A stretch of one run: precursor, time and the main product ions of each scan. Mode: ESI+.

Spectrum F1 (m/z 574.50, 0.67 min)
112.8948	999
114.8896	174
147.0701	495
191.1155	224
207.0296	205
212.8453	237
214.8432	238
221.0853	576
222.0838	336
223.0786	183
225.0783	182
239.0878	251
260.7623	789
262.7642	497
264.7485	232
281.0372	272
282.0562	136
295.1014	526
319.3199	290
334.6868	336
336.6862	150
338.6818	298
355.0681	767
356.0724	230
370.1201	586
371.1031	234
372.1028	547
486.5464	179
488.5483	179
536.5383	376
551.2219	337
552.2090	381
552.5010	191
553.2014	288
554.2352	668
563.0773	96

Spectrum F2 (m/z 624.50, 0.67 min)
112.8935	50
114.8924	22
221.0826	108
222.0804	29
223.0890	25
260.7578	40
266.9889	41
281.0506	84
283.0505	40
295.0966	55
334.6984	69
336.6886	61
338.7006	62
353.9570	21
355.0703	480
356.0707	112
357.0742	111
358.0605	45
371.1128	40
400.9797	25
401.9863	22
415.0468	31
486.5659	34
577.1213	33
603.4399	54
606.2601	20
607.1611	27
607.4345	27
610.1857	999
611.1902	656
612.1864	412
612.7521	21
613.1783	193
614.1783	83
615.1771	62
618.4424	21

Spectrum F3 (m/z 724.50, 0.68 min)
112.8923	999
114.8904	522
116.8880	84
122.9250	44
260.7519	233
262.7570	254
270.7818	86
318.7296	351
334.6875	190
336.6923	574
338.6900	289
472.5695	170
486.5518	490
488.5515	58
492.5677	173
494.5788	290
498.5629	232
517.5499	59
522.5320	119
539.5127	121
540.5399	182
551.4990	122
558.4756	185
570.5549	187
634.4222	262
646.4484	199
678.3992	271
701.5125	207
706.3797	277
708.3640	314
712.3376	278

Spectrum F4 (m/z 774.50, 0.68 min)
112.8952	209
114.8934	150
221.0854	31
281.0524	121
322.7003	74
336.6911	85
338.6885	38
343.0375	76
451.3703	87
462.5582	44
482.5580	68
484.5624	68
486.5659	181
488.5483	45
503.1140	115
560.4899	97
608.4458	76
618.4565	77
686.3898	54
694.3773	108
734.3400	83
746.3557	56
754.4217	28
758.2220	999
758.2717	286
759.2238	585
760.2197	827
761.2252	198
762.2191	198
762.2424	157
762.2684	170
763.2409	142
764.5134	57
766.3028	114
769.3003	114
772.3068	257

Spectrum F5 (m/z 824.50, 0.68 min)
112.8937	982
114.8927	224
262.7459	270
318.6994	297
334.6978	304
336.6863	458
356.0778	235
357.0636	357
470.5757	136
484.5455	275
573.6017	299
596.4594	102
636.4193	630
670.3530	754
712.3452	999
735.5652	338
752.5648	228
771.3307	462
820.4209	119

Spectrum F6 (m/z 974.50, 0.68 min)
112.8998	331
114.8936	217
318.7271	143
340.6875	99
486.5651	295
614.4382	199
692.3857	211
708.3215	214
710.3564	578
766.3067	450
780.2755	524
856.1993	235
857.2635	235
858.2088	549
860.2184	236
868.2084	237
885.2289	398
910.1761	162
911.1862	243
911.2672	162
916.1957	729
920.1389	325
926.2321	163
930.1991	327
934.1668	494
940.2048	328
954.2882	83
956.1825	83
956.4664	331
957.2789	331
962.2797	83
965.2040	333
966.2134	999
968.1722	167
968.2161	126
972.1379	251

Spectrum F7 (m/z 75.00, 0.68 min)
51.0211	56
53.0005	162
53.0378	57
55.0522	173
56.0483	62
58.0267	12
58.0654	57
58.8677	57
59.0486	999
59.9983	25
60.0472	58
60.0801	61
61.0282	111
65.0376	44
67.0520	35
69.0451	356
70.0440	20
70.0647	20
72.0418	83
72.0806	50
73.0646	51

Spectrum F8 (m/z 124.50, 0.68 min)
51.0223	142
53.0376	149
55.0225	144
55.0547	567
57.0693	144
58.0654	532
59.0489	845
59.0718	273
61.0673	149
65.0375	737
67.0545	244
69.0707	220
71.0489	122
72.0815	157
72.9349	170
73.0654	461
77.0382	567
78.0323	176
79.0533	518
81.0695	262
83.0489	145
91.0538	527
92.0543	212
93.0384	191
93.0697	153
103.0500	161
106.0630	184
107.0832	150
108.0819	157
109.0138	276
109.0649	124
115.0752	149
117.0673	143
118.0855	999
121.0270	422
121.0695	131

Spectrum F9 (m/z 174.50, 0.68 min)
55.0541	291
59.0470	195
69.0689	374
73.0629	370
77.0381	183
79.0546	221
81.0690	435
84.9596	235
91.0537	313
93.0697	341
95.0853	292
97.9683	229
105.0329	184
107.0831	245
109.1010	205
117.0694	306
121.1010	242
123.1159	256
128.0603	242
129.0712	223
133.0303	246
133.0995	220
135.1133	201
143.0836	263
149.0246	999
150.0291	191
151.1176	391
153.1277	250
156.0814	231
157.0961	260
158.0972	305
159.0844	247
161.0956	286
163.0398	406
165.0931	281
170.0995	211

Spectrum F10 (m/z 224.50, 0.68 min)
57.0708	132
69.0705	166
77.0402	110
91.0548	141
95.0849	112
107.0834	106
109.1019	100
111.1174	223
117.0685	113
121.1020	105
123.1181	99
128.0635	200
129.0707	355
129.1273	150
133.1022	128
135.1185	129
141.0751	101
145.1015	226
149.0249	725
149.1322	144
153.1277	135
159.0681	165
177.1269	203
199.1693	117
203.1460	220
205.1598	999
206.1626	167
207.1743	150
209.1565	145
214.0905	159
215.1483	118
217.1113	141
217.1935	154
218.1912	103
219.1752	329
220.1821	480

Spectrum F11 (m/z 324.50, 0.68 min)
69.0713	348
98.9859	405
107.0834	252
109.1030	193
111.1154	319
112.8970	458
114.8927	362
121.1026	306
129.0550	198
135.0823	323
137.0988	218
141.0918	246
145.0937	194
149.0249	369
153.0101	215
165.0819	296
171.1264	318
194.0530	194
197.9300	999
199.1706	443
205.1216	198
207.0323	233
209.1362	267
211.1375	253
223.0726	414
232.0921	266
250.9995	276
257.2454	242
265.1851	209
279.1155	233
282.0562	194
287.2113	273
288.0983	296
305.1089	385
313.2758	389
317.1117	476

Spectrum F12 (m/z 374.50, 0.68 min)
73.0463	208
112.8956	31
129.0555	39
147.0678	28
148.0725	25
149.0234	227
167.0317	44
199.9269	61
201.9229	30
207.0331	39
241.1681	30
250.9679	69
251.0501	25
252.9717	32
259.1876	30
265.0187	28
266.9997	685
267.9995	189
268.9956	127
279.1577	29
281.0538	114
282.0510	27
283.0523	56
285.0101	65
341.1022	44
351.9375	76
352.2422	36
353.9392	49
355.0710	999
356.0712	391
357.0662	303
358.0698	60
360.0783	61
371.1023	580
371.3290	31
372.1018	240

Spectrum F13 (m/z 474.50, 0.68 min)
73.0462	84
112.8938	82
147.0657	172
149.0514	52
207.0326	138
221.0856	202
222.0891	76
223.0721	54
229.2083	47
260.7627	53
281.0509	91
295.1042	204
296.1055	54
298.0990	56
341.0186	634
342.0168	168
343.0170	146
345.0094	50
369.1223	264
370.1236	113
371.1178	104
429.0894	681
430.0905	262
431.0874	273
432.0872	78
443.1387	66
445.1214	999
446.1247	593
447.1212	443
448.1140	116
459.1722	172
460.1671	75
461.1761	58
462.1460	121
464.1492	58
465.1425	73

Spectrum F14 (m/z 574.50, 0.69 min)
109.1091	232
112.8939	798
114.8933	394
212.8586	278
221.0843	999
222.0852	332
223.0798	406
239.1022	196
260.7634	565
262.7579	518
264.7562	572
282.0550	373
295.1021	493
296.1031	357
297.1014	467
317.1145	226
318.7044	227
334.6907	583
336.6876	645
338.6854	737
351.1039	238
355.0747	332
369.1272	305
370.1248	369
371.0868	183
391.3769	251
476.0158	208
517.1699	327
521.4189	217
534.1871	220
551.2119	559
551.4943	671
552.2045	564
556.2584	300
559.0798	300
563.0740	527

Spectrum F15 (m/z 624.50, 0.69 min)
112.8975	172
114.8927	59
147.0657	67
207.0309	48
221.0850	254
222.0839	90
223.0861	49
260.7545	62
262.7636	103
267.0025	99
267.9954	63
281.0576	212
282.0528	92
295.1092	47
299.0677	85
334.6956	60
336.6893	106
355.0707	999
356.0756	329
357.0674	208
359.0714	52
370.1229	84
371.1036	63
400.9843	137
415.0213	134
416.0356	140
417.0476	67
488.5952	96
490.0416	48
558.5013	58
605.2209	205
610.1823	936
611.1822	558
612.1823	360
613.1935	380
614.3577	54

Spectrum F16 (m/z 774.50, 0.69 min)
112.8949	310
114.8941	104
221.0876	26
260.7535	57
262.7518	200
281.0459	207
282.0538	88
334.6994	194
336.6879	258
341.0203	114
343.0087	32
355.0718	83
429.1129	275
430.0818	36
486.5571	155
488.5497	78
504.0994	119
560.5181	332
562.4977	83
589.5059	43
636.4371	334
664.4244	136
684.3601	46
688.4004	138
708.3403	93
734.3936	47
758.2165	999
758.2648	48
758.2888	97
759.2311	778
760.1501	145
760.2191	854
761.2073	610
765.7438	49
772.2762	49

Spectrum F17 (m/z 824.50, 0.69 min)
112.8922	967
114.8919	569
116.8873	147
200.9237	38
260.7581	87
262.7551	264
264.7582	66
281.0576	68
334.6901	246
336.6913	148
338.6911	149
340.6955	150
355.0685	586
357.0805	51
370.6544	363
415.0331	55
486.5659	475
546.5322	189
558.5104	254
560.4899	193
577.1111	65
660.4044	208
692.3708	779
694.3380	71
694.3892	999
698.3830	285

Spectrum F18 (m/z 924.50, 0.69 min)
112.8966	305
114.8949	100
262.7551	46
316.7988	76
334.7108	26
355.0701	41
356.0556	122
431.0928	59
466.5700	123
614.4767	70
632.4176	143
634.4186	107
638.4218	54
640.4122	180
690.4509	149
692.3868	170
708.3610	265
710.3865	265
712.3791	114
716.3424	114
754.3790	78
772.3036	79
780.2913	159
832.2587	123
842.2375	41
860.2805	167
894.2014	85
905.2915	86
906.2504	215
907.2669	453
908.2382	151
908.2854	86
909.2542	258
912.2010	129
922.0137	999
922.2049	86

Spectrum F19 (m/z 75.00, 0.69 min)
50.0147	58
51.0241	55
53.0015	206
53.0393	92
53.9961	24
54.0411	47
55.0193	24
55.0556	124
56.0508	34
57.0363	18
57.0667	30
58.0277	59
58.0661	62
58.8673	16
59.0492	999
60.0473	73
60.0815	25
60.9862	13
61.0282	111
62.0263	45
63.0263	19
64.0015	13
65.0413	65
66.0388	40
67.0529	17
69.0452	295
70.0632	27
73.0645	56
73.0859	14

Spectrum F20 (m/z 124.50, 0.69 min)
53.0385	109
55.0553	461
57.0349	127
57.0705	92
58.0656	631
59.0497	669
59.0717	212
61.0283	127
65.0387	593
67.0547	254
69.0695	326
71.0499	126
72.0825	111
73.0650	469
77.0391	385
79.0540	365
81.0699	152
83.0506	85
84.9587	99
91.0541	554
92.0569	94
93.0684	176
94.0419	113
95.0449	109
95.0873	96
97.0679	87
103.0530	170
105.0702	158
107.0839	174
108.0829	214
109.0121	175
109.0671	200
118.0872	999
119.0878	87
121.0309	360
122.0989	113

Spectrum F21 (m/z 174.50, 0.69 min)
55.0531	355
56.9411	185
59.0488	167
65.0380	223
67.0536	178
69.0685	271
73.0628	251
77.0379	309
79.0545	239
81.0691	273
84.9594	172
91.0530	242
93.0649	235
95.0835	352
105.0704	185
107.0835	279
109.0981	330
115.0565	188
117.0732	268
119.0854	169
121.0265	301
123.1177	195
133.0997	321
135.0961	438
141.0674	166
141.9599	381
145.1052	168
149.0218	999
149.0575	178
155.1045	225
159.0955	247
161.0963	250
163.0382	568
163.1240	171
170.0980	249
171.1476	378

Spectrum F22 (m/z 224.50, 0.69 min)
69.0692	148
93.0686	111
109.1024	101
111.1166	199
113.0961	94
119.0856	157
121.1009	93
127.1121	100
129.0687	272
129.1282	98
133.1015	128
135.1156	212
137.1292	121
141.0004	128
145.1015	125
149.0235	835
153.1272	145
158.0278	142
159.0639	283
165.0539	180
173.0809	96
177.0529	255
177.1293	151
177.1625	97
189.1266	106
203.1426	129
205.1585	999
206.1620	150
207.1767	229
209.1525	250
214.0889	157
217.1931	128
219.1750	386
220.1799	472
221.1876	131
222.1129	97

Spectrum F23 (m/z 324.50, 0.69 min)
69.0691	376
98.9828	270
112.8946	834
113.0891	286
114.8916	322
115.0484	256
119.0841	262
123.0794	267
125.0639	320
127.0756	269
133.0993	554
136.0637	348
143.0775	286
147.1173	274
149.0195	387
152.0648	258
153.0575	296
153.0920	279
159.0848	285
161.0544	265
167.1037	347
179.0680	423
183.1057	466
197.9272	999
199.1063	295
207.0295	281
215.0178	332
221.1040	489
223.0609	315
228.0817	406
251.1849	379
279.1502	252
291.1551	357
307.2144	317
320.2918	321
321.9038	324

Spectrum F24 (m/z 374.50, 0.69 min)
73.0471	148
112.8976	32
129.0549	55
147.0666	40
149.0238	252
150.0277	24
153.0123	35
167.0335	44
173.0997	24
199.9263	64
203.1751	25
207.0368	27
241.1773	32
244.1751	32
250.9703	76
265.0206	25
267.0015	625
268.0013	197
268.9963	127
281.0519	134
282.0540	39
285.0074	41
314.1145	26
341.1014	34
350.9386	24
351.9347	46
352.2398	47
354.9630	65
355.0695	999
355.9190	29
356.0734	411
357.0680	316
358.0708	68
369.2307	45
371.1009	606
372.1029	319

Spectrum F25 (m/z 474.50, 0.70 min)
147.0624	116
207.0319	97
221.0834	270
223.0770	98
281.0522	80
295.0999	198
296.1022	50
336.6901	54
341.0186	544
342.0171	175
343.0143	123
355.0738	68
359.0242	58
369.1225	364
370.1224	120
371.1185	92
372.1111	67
429.0861	659
430.0904	340
431.0836	213
432.0896	86
443.1416	46
445.1195	999
446.1200	555
447.1154	362
448.1167	142
449.1129	76
452.2542	41
452.4687	41
457.1188	42
459.1727	105
460.1671	70
462.1465	108
463.1510	87
464.1417	59
467.3121	45

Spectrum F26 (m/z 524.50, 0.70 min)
73.0441	33
112.8965	74
147.0650	134
148.0673	42
149.0489	63
183.1218	37
207.0349	34
221.0830	251
222.0831	43
223.0682	74
239.1112	45
260.7669	53
265.0159	63
281.0513	999
282.0545	220
283.0515	130
284.0513	49
295.0977	38
299.0645	114
300.0709	35
326.9713	179
327.9616	40
341.0222	179
342.0231	40
343.0098	81
415.0394	236
416.0275	90
416.0524	64
417.0376	60
491.0326	48
503.1054	289
504.1223	128
505.1087	111
519.1403	159
520.1390	142
521.1439	83

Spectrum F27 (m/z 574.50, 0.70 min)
112.8937	698
114.8919	275
221.0852	999
223.0838	382
260.7600	514
283.0386	373
295.1105	493
296.1021	466
297.1000	492
334.6861	291
336.6876	820
338.6876	441
353.2662	238
355.0779	418
358.6697	240
369.1161	426
370.1121	549
371.1136	490
372.6667	583
374.6506	245
444.1442	334
468.5728	274
470.5721	312
484.5506	419
488.5479	530
506.1591	285
508.5513	286
522.5186	290
534.1749	442
537.2774	294
551.2163	862
551.5184	372
553.1998	298
554.1948	299
557.0809	412
562.2695	301

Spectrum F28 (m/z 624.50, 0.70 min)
112.8967	83
114.8942	84
147.0668	95
149.0489	35
207.0337	36
221.0856	276
222.0857	94
223.0776	45
260.7623	52
262.7594	34
264.7575	53
267.0025	138
267.9997	38
268.9966	85
281.0547	172
282.0479	83
283.0532	80
296.1053	46
336.6888	46
338.6866	49
355.0706	999
356.0733	283
357.0693	250
358.0746	58
369.1255	51
371.1134	70
400.9819	61
415.0428	120
486.5598	59
489.0460	42
577.1479	64
610.1869	769
611.1823	255
612.1888	288
613.1753	151
614.1783	128

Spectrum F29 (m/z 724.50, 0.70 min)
112.8951	653
114.8885	579
116.8855	51
188.8184	386
239.1346	217
260.7593	952
264.7616	229
289.7721	121
334.6930	389
336.6833	948
370.6513	271
484.5575	310
486.5646	413
488.5479	414
494.6003	313
562.4839	222
564.5087	223
596.4796	343
625.5283	117
636.4207	594
680.3348	244
700.4238	248
705.1057	498
710.3445	999
710.4236	500

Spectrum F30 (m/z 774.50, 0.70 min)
112.8937	746
114.8892	207
221.0827	191
260.7649	220
262.7516	221
281.0542	351
283.0481	135
318.7167	86
320.7191	115
334.6805	74
336.6758	191
338.6907	162
340.6923	223
341.0138	134
355.0670	136
464.5602	138
468.5667	242
488.5729	141
492.5610	107
504.0992	108
507.1064	144
562.4993	57
594.5531	156
672.3796	83
692.3665	84
708.3147	193
712.3522	171
758.2081	999
759.2197	888
760.2281	177
760.2495	88
761.2518	88
762.1802	309
764.3488	88
766.3868	266
772.2916	581

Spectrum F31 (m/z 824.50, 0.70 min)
112.8960	999
114.8938	351
207.0347	187
262.7625	459
270.7862	143
282.0464	145
320.7216	233
324.7250	234
334.6768	159
336.6959	479
355.0715	904
356.0745	576
370.6606	250
371.1151	250
449.6553	367
472.5646	565
503.1136	389
550.5537	305
558.7054	205
560.4927	103
562.4772	411
571.6445	207
579.1242	417
601.7164	212
608.4801	320
612.4474	429
620.4559	216
624.6350	216
704.3538	230
708.3602	461
710.3747	346
808.5187	246
809.7479	246
810.3589	247
817.7245	495
819.2274	248

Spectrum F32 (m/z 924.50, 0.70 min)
112.8935	536
114.8908	247
260.7497	183
318.7293	101
336.6976	78
466.5635	61
468.5637	92
472.5726	124
484.5534	141
486.5443	173
488.5757	95
522.5154	97
556.4778	67
558.5018	101
560.4694	235
562.4772	303
564.5000	85
634.3861	143
634.4623	143
645.4680	72
700.4052	113
706.3341	151
708.3506	229
712.3522	76
714.3437	152
764.3219	237
768.3328	119
780.2512	79
784.2719	280
789.3070	120
880.1891	126
882.2098	127
906.2219	299
908.2604	580
922.0222	999
922.3715	129

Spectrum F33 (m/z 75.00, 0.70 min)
50.0145	28
51.0210	32
52.0322	13
53.0031	146
53.0390	81
54.0325	20
55.0554	135
56.0494	50
57.0325	27
58.0287	41
58.8713	25
59.0494	999
59.3882	36
60.0431	21
60.0548	38
60.0841	34
60.9873	14
61.0284	156
65.0371	108
66.0455	50
67.0544	33
68.0541	29
69.0454	432
70.0633	30
71.0519	53
71.9530	37
72.0489	45
72.0791	38
73.0610	30

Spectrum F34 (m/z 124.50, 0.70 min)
51.0231	87
53.0404	103
55.0189	160
55.0552	362
57.0336	107
58.0656	575
59.0502	868
59.0736	135
61.0285	83
65.0395	644
66.0428	137
67.0546	162
69.0707	181
71.9467	94
72.0810	82
73.0650	418
77.0387	388
79.0540	242
80.0565	123
81.0710	171
84.9614	89
91.0551	372
93.0722	93
94.0489	107
95.0514	84
97.0640	109
103.0567	92
107.0853	183
109.0127	148
109.0634	285
115.0631	169
118.0865	999
119.0852	112
121.0278	240
121.0651	122
121.0987	84

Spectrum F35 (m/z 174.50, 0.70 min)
55.0533	313
56.9412	200
65.0377	147
69.0700	250
77.0382	202
81.0703	138
84.9607	180
91.0527	240
93.0680	290
105.0682	322
115.0540	164
117.0704	166
128.0598	236
129.0649	340
130.0724	174
133.1002	145
135.1184	162
141.9581	274
143.0858	175
147.1108	203
149.0237	999
150.0304	205
151.1117	146
152.1394	188
153.1257	181
155.0821	209
155.1120	138
156.0633	138
157.0888	218
161.0934	443
163.0374	268
167.1044	189
170.0967	345
171.0982	217
171.1419	164
172.1089	182

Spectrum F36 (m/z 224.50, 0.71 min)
55.0537	114
57.0695	134
69.0695	266
77.0383	144
79.0528	138
81.0686	137
91.0526	221
93.0690	191
95.0843	175
105.0677	134
111.1150	127
117.0699	104
119.0846	146
121.0277	102
121.0648	102
121.0989	112
129.0668	204
133.0992	135
135.1133	92
141.0007	112
145.0999	188
149.0221	670
153.1283	103
155.0743	103
159.0656	169
165.0581	136
177.1236	150
203.1445	100
205.1583	999
206.1618	183
207.0322	172
207.1727	149
209.1530	180
217.1984	111
219.1761	287
220.1797	269

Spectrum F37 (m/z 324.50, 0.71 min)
98.9855	435
111.1170	493
112.8952	968
114.8949	532
121.1018	324
124.9799	251
147.1178	258
149.0250	360
149.0923	230
151.0765	234
151.1494	289
157.0731	235
163.1431	227
167.1457	336
174.9945	265
175.0711	235
175.1472	390
189.0892	355
197.9256	999
199.1730	350
205.1224	287
219.1026	438
221.1230	419
239.1325	328
251.0640	297
257.2560	246
260.7623	286
267.1845	652
279.1750	510
281.0503	356
293.8708	241
303.2473	245
309.2281	289
313.2322	374
313.2727	291
317.1165	253

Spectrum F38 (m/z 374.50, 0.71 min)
73.0466	181
129.0553	31
147.0673	46
149.0219	218
153.0188	25
153.0901	25
167.0321	32
199.9268	36
248.9898	27
250.9706	125
251.9741	31
252.9674	34
259.1548	25
265.0193	38
266.0219	34
266.9998	556
268.0017	185
268.9939	129
269.9918	42
271.9984	30
281.0521	113
282.0506	79
283.0525	46
285.0175	40
287.0147	26
323.9013	28
351.9247	26
355.0703	999
356.0710	380
356.9387	41
357.0661	253
358.0618	51
359.0683	31
359.3226	32
371.0988	442
372.1020	171

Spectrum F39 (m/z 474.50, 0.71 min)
73.0448	177
112.8932	113
114.8912	86
147.0641	317
148.0649	84
149.0427	146
207.0317	278
221.0828	246
222.0811	85
223.0678	90
262.7560	94
281.0504	162
282.0522	70
283.0478	59
295.1048	126
324.9865	165
341.0177	999
342.0157	250
343.0156	220
344.0206	74
355.0619	88
369.1182	218
370.1241	128
371.1164	74
429.0856	637
430.0858	262
431.0918	239
439.2608	101
445.1175	884
446.1194	414
447.1205	264
448.1242	81
459.1689	125
461.1632	71
461.2617	57
462.1473	158

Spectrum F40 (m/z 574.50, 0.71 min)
73.0376	76
112.8963	999
114.8941	315
122.9238	188
133.0609	103
147.0659	341
148.0712	54
155.0882	251
188.8261	61
207.0327	97
221.0826	756
222.0825	219
223.0613	100
223.0887	67
260.7569	145
262.7599	165
281.0511	301
282.0592	150
296.1014	192
297.1765	77
304.7567	78
334.6974	310
336.6869	373
355.0776	402
370.1267	258
372.6537	259
488.5448	148
533.1901	155
551.2144	318
551.5204	79
552.2284	473
553.1979	210
557.0835	422
560.1618	477
563.4120	53
564.5557	213

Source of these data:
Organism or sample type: Homo sapiens
Acquired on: TripleTOF 5600+
Study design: Serum metabolomics of patients with non-alcoholic steatohepatitis (NASH) and patients with hepatocellular carcinoma arising on a NASH background (NASH-HCC). The study looks for metabolites and pathways that separate the two groups.
Sample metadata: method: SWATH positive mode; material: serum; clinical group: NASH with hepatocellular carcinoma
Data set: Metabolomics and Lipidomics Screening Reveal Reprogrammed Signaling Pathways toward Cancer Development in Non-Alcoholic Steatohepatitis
